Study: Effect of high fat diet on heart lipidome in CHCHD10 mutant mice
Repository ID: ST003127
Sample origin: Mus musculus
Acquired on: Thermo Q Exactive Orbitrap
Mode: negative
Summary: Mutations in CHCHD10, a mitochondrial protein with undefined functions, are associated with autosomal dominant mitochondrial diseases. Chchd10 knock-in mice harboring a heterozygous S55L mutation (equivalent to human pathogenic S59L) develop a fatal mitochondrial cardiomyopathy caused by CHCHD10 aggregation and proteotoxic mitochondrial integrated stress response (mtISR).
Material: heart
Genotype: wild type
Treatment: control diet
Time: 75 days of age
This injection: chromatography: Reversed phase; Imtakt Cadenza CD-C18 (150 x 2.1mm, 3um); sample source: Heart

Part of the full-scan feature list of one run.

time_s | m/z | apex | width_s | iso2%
1036 | 1478.0223 | 8.2e5 | 7 | 46
1038 | 1547.0881 | 1.3e6 | 9 | -
1039 | 786.5295 | 7.8e6 | 13 | -
1039 | 862.5968 | 4.1e6 | 10 | 12
1039 | 920.5640 | 1.5e6 | 13 | -
1039 | 1504.0387 | 1.1e6 | 9 | 47
1040 | 852.5763 | 9.2e7 | 10 | 17
1040 | 842.5481 | 8.2e5 | 13 | 45
1041 | 776.5213 | 1.3e6 | 10 | 15
1041 | 869.5664 | 8.4e5 | 15 | -
1041 | 904.6083 | 7.7e5 | 23 | -
1042 | 764.5239 | 1.3e8 | 10 | 12
1042 | 1572.1003 | 2.4e6 | 9 | 52
1042 | 1530.0522 | 1.8e6 | 8 | 48
1042 | 792.5485 | 1.4e6 | 18 | 14
1044 | 1548.0975 | 1.4e6 | 11 | 48
1045 | 828.5766 | 4.2e7 | 13 | -
1045 | 797.6047 | 1.3e7 | 11 | 13
1045 | 878.5920 | 1.0e7 | 22 | 18
1045 | 911.5658 | 5.1e6 | 10 | 18
1045 | 832.5118 | 2.0e6 | 14 | -
1045 | 848.5451 | 2.0e6 | 14 | -
1045 | 761.5825 | 1.3e6 | 11 | 14
1045 | 831.5859 | 1.1e6 | 13 | -
1045 | 796.5980 | 8.9e5 | 10 | -
1046 | 791.5392 | 3.3e6 | 14 | -
1048 | 887.5656 | 4.8e7 | 11 | 16
1049 | 810.5658 | 3.2e7 | 10 | 13
1049 | 1223.7632 | 3.9e6 | 9 | 31
1049 | 878.5544 | 7.0e5 | 9 | 20
1050 | 855.5923 | 5.4e6 | 21 | 6
1052 | 776.5484 | 8.4e5 | 7 | -
1053 | 840.5766 | 6.7e6 | 9 | 14
1053 | 1207.7687 | 6.5e6 | 10 | 30
1055 | 899.5659 | 5.1e6 | 10 | 18
1055 | 866.5926 | 8.7e5 | 13 | 24
1056 | 714.5084 | 3.2e7 | 10 | 11
1057 | 1462.0284 | 2.2e6 | 8 | 47
1057 | 1538.0996 | 7.6e5 | 6 | 61
1058 | 809.5087 | 1.2e6 | 14 | -
1058 | 1512.0429 | 8.4e5 | 10 | -
1060 | 746.5138 | 4.2e8 | 11 | 13
1060 | 1494.0330 | 1.8e7 | 8 | 45
1060 | 814.5013 | 4.4e6 | 14 | 19
1061 | 776.5222 | 8.9e6 | 11 | 16
1061 | 1584.0639 | 1.0e6 | 10 | 58
1062 | 836.5450 | 3.4e7 | 14 | 16
1062 | 1488.0431 | 2.1e6 | 10 | 46
1062 | 580.4951 | 1.1e6 | 10 | -
1062 | 1524.0509 | 7.8e5 | 11 | 53
1063 | 740.5249 | 2.7e7 | 11 | 13
1064 | 1520.0485 | 7.7e6 | 9 | 56
1065 | 772.5289 | 1.7e8 | 10 | 14
1065 | 812.5450 | 8.8e6 | 11 | 14
1065 | 1514.0572 | 9.7e5 | 9 | -
1067 | 1546.0635 | 2.7e6 | 7 | 55
1067 | 840.5165 | 2.4e6 | 9 | 18
1068 | 812.5818 | 5.7e6 | 10 | 15
1068 | 952.5912 | 1.7e6 | 9 | 21
1069 | 786.5654 | 7.8e6 | 9 | 12
1069 | 848.5822 | 7.2e5 | 7 | -
1070 | 838.5969 | 6.4e6 | 9 | 15
1070 | 816.5780 | 3.8e6 | 9 | -
1070 | 761.5338 | 1.8e6 | 11 | 12
1071 | 1580.1054 | 1.7e6 | 8 | 73
1071 | 842.5923 | 7.0e5 | 16 | -
1072 | 854.5925 | 1.8e7 | 13 | 14
1072 | 913.5818 | 3.9e6 | 13 | 16
1072 | 904.6073 | 3.2e6 | 13 | 17
1072 | 947.5829 | 2.5e6 | 17 | -
1072 | 878.6625 | 1.2e6 | 14 | -
1075 | 818.5699 | 3.2e6 | 11 | 15
1075 | 799.5488 | 1.3e6 | 14 | -
1076 | 878.5924 | 4.5e8 | 13 | 17
1076 | 868.5642 | 3.5e6 | 14 | 45
1076 | 896.5856 | 1.2e6 | 16 | -
1076 | 219.6506 | 1.1e6 | 13 | -
1077 | 948.5851 | 7.6e5 | 17 | -
1078 | 798.5436 | 8.3e5 | 11 | -
1078 | 879.6672 | 7.2e5 | 14 | -
1079 | 764.5239 | 6.1e7 | 11 | 12
1079 | 887.5651 | 1.0e7 | 11 | 16
1079 | 946.5796 | 4.3e6 | 17 | -
1079 | 895.5813 | 2.3e6 | 17 | -
1079 | 1598.1154 | 2.3e6 | 9 | -
1079 | 1583.1200 | 8.4e5 | 14 | -
1080 | 673.4813 | 8.0e5 | 15 | -
1081 | 1543.1456 | 9.3e5 | 8 | 48
1083 | 790.5395 | 7.5e7 | 10 | 14
1083 | 709.5522 | 1.9e7 | 9 | 10
1083 | 708.5457 | 1.2e6 | 10 | -
1084 | 858.5273 | 1.1e6 | 10 | 19
1086 | 836.5814 | 9.2e6 | 9 | -
1086 | 767.5401 | 2.5e6 | 17 | -
1087 | 788.5815 | 3.7e6 | 10 | -
1087 | 1556.1056 | 1.1e6 | 7 | -
1087 | 1514.0559 | 7.7e5 | 8 | 41
1088 | 752.5236 | 5.0e6 | 9 | 14
1088 | 814.5968 | 1.1e6 | 10 | 11
1088 | 1446.0340 | 8.4e5 | 7 | 48
1089 | 722.5136 | 9.0e7 | 9 | 11
1089 | 862.5980 | 8.1e5 | 17 | -
1091 | 1456.0751 | 1.7e6 | 7 | 47
1091 | 846.5479 | 1.5e6 | 8 | 17
1091 | 866.5927 | 1.2e6 | 9 | 13
1091 | 1472.0485 | 8.7e5 | 7 | 57
1092 | 778.5611 | 1.2e8 | 9 | 12
1092 | 838.5597 | 1.1e7 | 9 | 15
1092 | 1482.0909 | 3.9e6 | 8 | 47
1092 | 760.5291 | 3.2e6 | 9 | -
1092 | 863.5651 | 2.9e6 | 13 | 13
1092 | 1512.1217 | 1.6e6 | 7 | 34
1092 | 718.5396 | 1.2e6 | 9 | -
1092 | 768.5316 | 9.5e5 | 7 | 33
1092 | 816.5165 | 9.1e5 | 9 | 14
1092 | 1498.0648 | 6.8e5 | 7 | -
1093 | 748.5290 | 7.8e7 | 10 | 12
1093 | 1538.1368 | 4.5e6 | 9 | 51
1093 | 795.5500 | 1.5e6 | 13 | -
1093 | 862.5601 | 1.1e6 | 11 | -
1094 | 1508.1057 | 2.9e6 | 9 | 41
1094 | 1253.0532 | 7.0e5 | 9 | 46
1095 | 872.5626 | 3.2e6 | 11 | 17
1095 | 592.5289 | 2.9e6 | 8 | 9
1095 | 821.5663 | 1.6e6 | 14 | 14
1095 | 804.6397 | 1.2e6 | 13 | -
1096 | 1564.1530 | 8.5e6 | 9 | 54
1096 | 744.5546 | 2.9e6 | 13 | 11
1096 | 565.5099 | 1.9e6 | 10 | 31
1096 | 643.5261 | 1.2e6 | 14 | -
1096 | 1535.1781 | 9.9e5 | 8 | 57
1096 | 201.1467 | 7.7e5 | 11 | -
1097 | 804.5766 | 3.2e8 | 13 | 13
1097 | 775.5978 | 2.3e7 | 10 | 12
1097 | 1279.0684 | 1.4e6 | 9 | 42
1097 | 1588.1489 | 1.1e6 | 8 | -
1097 | 1534.1187 | 7.0e5 | 9 | -
1097 | 715.5713 | 6.8e5 | 9 | -
1099 | 575.5386 | 5.5e7 | 10 | 8
1099 | 774.5448 | 8.1e6 | 13 | -
1099 | 529.5323 | 1.9e6 | 9 | -
1099 | 1558.1195 | 9.8e5 | 9 | 55
1100 | 574.5324 | 3.3e6 | 10 | -
1100 | 553.4949 | 7.2e5 | 8 | -
1101 | 844.5637 | 3.0e6 | 9 | 36
1101 | 1585.1956 | 8.1e5 | 7 | 46
1102 | 854.5921 | 3.9e8 | 9 | 16
1102 | 922.5797 | 3.1e6 | 9 | 16
1102 | 794.5738 | 2.4e6 | 6 | -
1102 | 871.5815 | 2.2e6 | 10 | -
1102 | 913.5825 | 1.1e6 | 10 | -
1102 | 213.6507 | 9.6e5 | 9 | -
1104 | 880.6070 | 3.5e7 | 10 | 18
1104 | 1321.0791 | 1.3e6 | 7 | 51
1107 | 1550.1151 | 3.1e6 | 10 | 51
1107 | 889.5819 | 1.5e6 | 14 | -
1108 | 816.5548 | 7.3e6 | 11 | -
1108 | 802.6157 | 4.4e6 | 11 | -
1111 | 790.5399 | 8.6e8 | 11 | 14
1111 | 1582.0848 | 4.2e7 | 8 | 52
1111 | 698.5132 | 9.3e6 | 11 | 10
1111 | 801.6125 | 7.3e6 | 13 | -
1111 | 760.5294 | 5.8e6 | 13 | 17
1111 | 1490.0606 | 1.6e6 | 7 | 40
1111 | 751.5447 | 1.5e6 | 23 | -
1111 | 803.6194 | 1.1e6 | 13 | -
1111 | 1547.1531 | 1.1e6 | 9 | 43
1111 | 853.5354 | 1.1e6 | 11 | -
1112 | 858.5265 | 5.4e6 | 13 | 17
1112 | 818.5638 | 1.6e6 | 14 | -
1114 | 788.5459 | 1.1e7 | 14 | -
1114 | 724.5294 | 6.1e6 | 11 | 14
1114 | 1516.0750 | 8.0e5 | 6 | -
1115 | 858.6143 | 1.0e6 | 13 | -
1117 | 1576.1319 | 1.1e7 | 9 | 54
1118 | 862.5964 | 4.2e6 | 9 | -
1118 | 838.5968 | 3.1e6 | 10 | -
1119 | 830.5924 | 2.7e8 | 10 | 15
1119 | 775.5498 | 9.4e6 | 18 | 13
1119 | 770.5692 | 2.7e6 | 9 | 9
1120 | 898.5797 | 3.8e6 | 11 | 15
1120 | 820.5629 | 2.3e6 | 11 | 42
1122 | 892.6080 | 5.5e6 | 10 | 19
1122 | 847.5819 | 2.1e6 | 13 | 16
1123 | 1534.1214 | 1.7e6 | 8 | 58
1124 | 1540.0722 | 8.2e5 | 9 | -
1125 | 748.5292 | 5.4e7 | 9 | 13
1125 | 778.5385 | 1.7e6 | 9 | -
1125 | 816.5170 | 1.1e6 | 8 | 11
1126 | 690.5084 | 1.4e6 | 9 | 12
1127 | 774.5445 | 1.1e7 | 10 | -
1127 | 868.6063 | 8.4e5 | 10 | -
1128 | 716.5241 | 1.4e7 | 10 | 11
1130 | 906.6233 | 7.4e6 | 9 | 19
1130 | 1251.7947 | 2.3e6 | 8 | 26
1130 | 1552.1320 | 2.0e6 | 9 | 40
1130 | 801.5660 | 1.0e6 | 9 | -
1130 | 1516.0750 | 9.4e5 | 8 | 65
1130 | 1484.0702 | 8.2e5 | 9 | 41
1132 | 1558.0831 | 1.7e6 | 14 | -
1132 | 840.6116 | 1.5e6 | 13 | 22
1132 | 829.5344 | 1.1e6 | 14 | -
1133 | 766.5398 | 5.3e8 | 11 | 13
1133 | 834.5276 | 5.3e6 | 17 | -
1133 | 1235.8000 | 2.4e6 | 11 | 31
1133 | 864.6125 | 1.3e6 | 20 | 31
1134 | 1534.0851 | 2.3e7 | 10 | 47
1134 | 870.5770 | 7.7e5 | 11 | -
1135 | 880.6074 | 8.4e7 | 11 | 18
1135 | 736.5302 | 1.5e6 | 11 | 13
1136 | 1560.0961 | 2.2e6 | 11 | 46
1138 | 792.5539 | 2.6e7 | 13 | 14
1139 | 856.6076 | 5.4e7 | 10 | 15
1139 | 1578.1469 | 3.2e6 | 9 | 51
1139 | 762.5709 | 1.9e6 | 9 | -
1139 | 820.5889 | 1.4e6 | 14 | 15
1139 | 948.5941 | 1.2e6 | 13 | 18
1142 | 788.5810 | 6.1e6 | 10 | -
1142 | 818.5931 | 5.4e6 | 10 | -
1142 | 838.5966 | 2.7e6 | 9 | -
1142 | 924.5953 | 9.6e5 | 10 | -
1143 | 789.6134 | 4.7e6 | 10 | 14
1143 | 1233.7347 | 1.7e6 | 11 | 26
1145 | 868.6074 | 4.6e6 | 10 | 14
1146 | 1510.0851 | 1.2e6 | 9 | 55
1148 | 810.5272 | 2.2e6 | 10 | 14
1148 | 1486.0845 | 1.3e6 | 9 | 46
1149 | 742.5401 | 1.1e8 | 10 | 12
1150 | 582.5105 | 1.2e7 | 8 | 10
1150 | 800.5599 | 7.0e6 | 10 | 18
1150 | 1518.0899 | 5.8e6 | 8 | 50
1150 | 599.5009 | 3.4e6 | 10 | 9
1150 | 780.5543 | 3.3e6 | 15 | 13
1151 | 774.5448 | 3.0e8 | 10 | 14
1151 | 804.5519 | 9.3e6 | 9 | 16
1151 | 1550.0951 | 9.1e6 | 9 | 52
1151 | 764.5827 | 3.9e6 | 10 | 6
1151 | 815.6293 | 1.8e6 | 10 | 12
1151 | 1526.0948 | 1.6e6 | 9 | 60
1151 | 1542.0897 | 1.3e6 | 13 | 71
1153 | 750.5448 | 2.6e7 | 10 | -
1153 | 790.5958 | 5.3e6 | 11 | 13
1153 | 842.5322 | 4.8e6 | 13 | 13
1153 | 837.5402 | 8.7e5 | 13 | -
1157 | 840.6131 | 1.2e6 | 9 | 17
1158 | 844.6078 | 3.6e6 | 9 | 18
1158 | 814.5955 | 7.3e5 | 9 | -
1159 | 608.5263 | 2.6e6 | 10 | 10
1159 | 625.5164 | 1.4e6 | 9 | -
1161 | 882.6232 | 2.4e7 | 9 | 16
1161 | 906.6238 | 3.2e6 | 10 | -
1161 | 1568.1050 | 1.9e6 | 8 | 56
1161 | 1159.7194 | 1.3e6 | 10 | 26
1162 | 818.5699 | 5.1e6 | 10 | 17
1162 | 804.5798 | 8.9e5 | 22 | -
1162 | 1560.1014 | 7.1e5 | 12 | -
1164 | 792.5554 | 3.2e8 | 10 | 14
1164 | 1586.1157 | 8.5e6 | 8 | 54
1165 | 860.5427 | 5.8e6 | 12 | 14
1166 | 855.5509 | 9.7e5 | 12 | 15
1166 | 762.5439 | 9.0e5 | 9 | -
1166 | 1571.1204 | 8.4e5 | 13 | 31
1168 | 1562.1132 | 1.3e6 | 9 | 45
1168 | 1249.8153 | 9.1e5 | 8 | 33
1169 | 768.5553 | 1.8e7 | 9 | 13
1171 | 1544.1055 | 1.0e6 | 8 | 60
1172 | 780.5552 | 8.2e6 | 9 | 14
1172 | 674.5132 | 1.6e6 | 9 | 8
1172 | 894.6237 | 1.4e6 | 10 | 18
1172 | 816.6123 | 8.1e5 | 10 | -
1173 | 1185.7354 | 2.5e7 | 10 | 27
1173 | 818.5325 | 1.5e6 | 10 | 17
1174 | 750.5449 | 7.3e7 | 10 | 13
1174 | 700.5291 | 9.5e6 | 10 | 11
1174 | 1502.0952 | 8.0e5 | 7 | 47
1174 | 1580.1642 | 7.0e5 | 13 | -
1177 | 776.5603 | 3.4e7 | 9 | -
1177 | 806.5926 | 2.6e7 | 9 | 13
1177 | 1538.1529 | 2.8e6 | 8 | 53
1177 | 1564.1680 | 1.3e6 | 8 | 44
1178 | 1594.1977 | 8.0e5 | 7 | 48
1179 | 832.6081 | 1.9e8 | 12 | 15
1179 | 900.5956 | 3.4e6 | 14 | 18
1179 | 822.5795 | 2.0e6 | 13 | 42
1179 | 772.5849 | 1.7e6 | 13 | -
1180 | 849.5970 | 2.1e6 | 14 | 16
1182 | 803.6294 | 7.3e7 | 9 | 14
1182 | 1591.2376 | 2.4e6 | 8 | 49
1182 | 908.6395 | 1.4e6 | 12 | 19
1184 | 871.6161 | 1.8e6 | 12 | 14
1184 | 743.6032 | 1.5e6 | 9 | -
1184 | 842.5910 | 1.3e6 | 13 | 27
1184 | 793.5999 | 7.9e5 | 10 | -
1185 | 855.6598 | 7.2e6 | 12 | 14
1185 | 820.6198 | 1.1e6 | 13 | -
1188 | 794.5710 | 2.6e7 | 10 | 14
1188 | 858.6234 | 1.3e7 | 16 | 15
1188 | 818.5711 | 5.5e6 | 10 | -
1188 | 1211.7514 | 2.5e6 | 13 | 31
1188 | 756.5555 | 1.4e6 | 9 | -
1188 | 816.5775 | 7.3e5 | 16 | -
1189 | 726.5450 | 2.6e7 | 10 | 12
1189 | 829.6450 | 1.6e7 | 12 | 14
1189 | 768.5552 | 4.9e6 | 10 | -
1189 | 788.5613 | 2.6e6 | 10 | 9
1189 | 779.5796 | 2.0e6 | 10 | 5
1189 | 862.5579 | 8.0e5 | 13 | 18
1189 | 764.5598 | 6.8e5 | 14 | -
1192 | 794.5346 | 1.1e6 | 9 | 13
1193 | 581.5267 | 4.1e7 | 9 | 8
1193 | 649.5143 | 2.2e6 | 10 | 10
1194 | 598.5168 | 1.6e7 | 10 | 8
1194 | 571.4980 | 3.5e6 | 9 | 32
1194 | 1279.8264 | 7.8e5 | 10 | 34
1194 | 897.6335 | 7.7e5 | 14 | 17
1196 | 1263.8320 | 1.2e6 | 9 | 28
1197 | 802.5767 | 2.0e6 | 9 | -
1200 | 806.5689 | 3.6e6 | 9 | 15
1201 | 776.5608 | 3.3e7 | 9 | -
1201 | 844.5481 | 1.9e6 | 9 | 17
1201 | 729.5646 | 8.6e5 | 9 | -
1203 | 770.5717 | 4.1e6 | 23 | 14
1203 | 718.5402 | 3.5e6 | 9 | 11
1204 | 820.5862 | 1.0e6 | 12 | -
1206 | 744.5561 | 2.9e7 | 11 | 12
1207 | 812.5436 | 1.7e6 | 12 | 14
1208 | 794.5709 | 6.7e6 | 12 | 14
1208 | 752.5606 | 3.4e6 | 12 | 14
1208 | 908.6397 | 7.9e5 | 11 | -
1209 | 875.6869 | 1.0e6 | 11 | 18
1210 | 764.5606 | 9.7e5 | 11 | 11
1213 | 846.6242 | 3.9e6 | 11 | 15
1213 | 884.6398 | 2.0e6 | 9 | -
1213 | 805.6446 | 1.4e6 | 9 | 12
1215 | 800.6269 | 8.3e5 | 9 | 15
1216 | 885.6376 | 1.8e6 | 12 | 11
1216 | 1209.7340 | 6.8e5 | 18 | -
1217 | 817.6454 | 1.5e7 | 11 | 14
1217 | 1187.7518 | 6.7e6 | 21 | 27
1217 | 828.5923 | 3.5e6 | 9 | -
1217 | 834.6347 | 8.7e5 | 8 | 17
1222 | 802.5767 | 4.1e7 | 9 | 16
1222 | 870.5640 | 2.5e6 | 11 | 17
1223 | 778.5768 | 1.8e7 | 11 | 15
1223 | 843.6606 | 5.1e6 | 12 | 15
1223 | 792.6140 | 1.6e6 | 11 | 13
1223 | 1213.7676 | 1.1e6 | 20 | 28
1223 | 846.5641 | 1.1e6 | 11 | -
1226 | 887.5543 | 7.5e5 | 13 | 16
1229 | 610.5424 | 9.5e6 | 8 | 9
1229 | 627.5325 | 8.2e6 | 11 | 9
1229 | 600.5138 | 2.7e6 | 8 | 30
1231 | 820.5874 | 1.8e6 | 9 | -
1234 | 781.5951 | 1.2e6 | 11 | 7
1236 | 653.5482 | 7.5e6 | 9 | 10
1236 | 626.5293 | 2.5e6 | 8 | -
1237 | 636.5579 | 1.0e7 | 11 | 10
1237 | 796.5871 | 1.0e6 | 9 | 17
1240 | 860.6397 | 1.0e7 | 10 | 17
1240 | 702.5451 | 2.5e6 | 10 | 37
1240 | 805.5959 | 2.0e6 | 18 | -
1240 | 886.6551 | 7.9e5 | 26 | 18
1240 | 928.6275 | 6.8e5 | 12 | 25
1242 | 778.5765 | 1.3e7 | 9 | -
1242 | 728.5608 | 6.0e6 | 12 | -
1242 | 925.6638 | 3.3e6 | 10 | 18
1242 | 874.6657 | 2.5e6 | 9 | 16
1242 | 847.6472 | 1.1e6 | 9 | -
1242 | 846.5645 | 7.5e5 | 10 | -
1243 | 857.6762 | 5.0e7 | 9 | 16
1243 | 834.6242 | 2.9e6 | 9 | 14
1243 | 797.6488 | 8.1e5 | 9 | 20
1249 | 831.6611 | 7.7e7 | 10 | 15
1249 | 899.6479 | 4.6e6 | 13 | 16
1249 | 821.6326 | 1.7e6 | 12 | 35
1249 | 771.6335 | 1.4e6 | 10 | 16
1249 | 844.6080 | 1.1e6 | 14 | 29
1250 | 848.6503 | 3.8e6 | 14 | 16
1252 | 730.5730 | 1.0e6 | 20 | 13
1254 | 916.6376 | 7.0e5 | 15 | 15
1254 | 967.6353 | 6.8e5 | 15 | 16
1255 | 754.5765 | 4.7e6 | 9 | -
1258 | 1189.7674 | 7.9e5 | 32 | 30
1262 | 624.5579 | 1.9e6 | 9 | -
1262 | 641.5481 | 1.6e6 | 8 | 9
1262 | 798.6033 | 9.1e5 | 11 | 15
1263 | 772.5871 | 5.3e6 | 11 | 13
1263 | 804.5927 | 2.7e6 | 11 | -
1265 | 746.5717 | 9.8e5 | 9 | 12
1267 | 609.5582 | 2.8e7 | 8 | 9
1267 | 626.5482 | 1.9e7 | 11 | 8
1267 | 599.5298 | 4.5e6 | 9 | 30
1268 | 677.5456 | 1.7e6 | 11 | 8
1268 | 650.5735 | 1.4e6 | 9 | 10
1268 | 822.6030 | 8.3e5 | 9 | 22
1268 | 860.6942 | 7.6e5 | 11 | 4
1269 | 667.5639 | 8.7e5 | 11 | 12
1269 | 854.6738 | 8.1e5 | 9 | 19
1276 | 913.6645 | 2.2e6 | 11 | 17
1276 | 828.6590 | 1.9e6 | 9 | 15
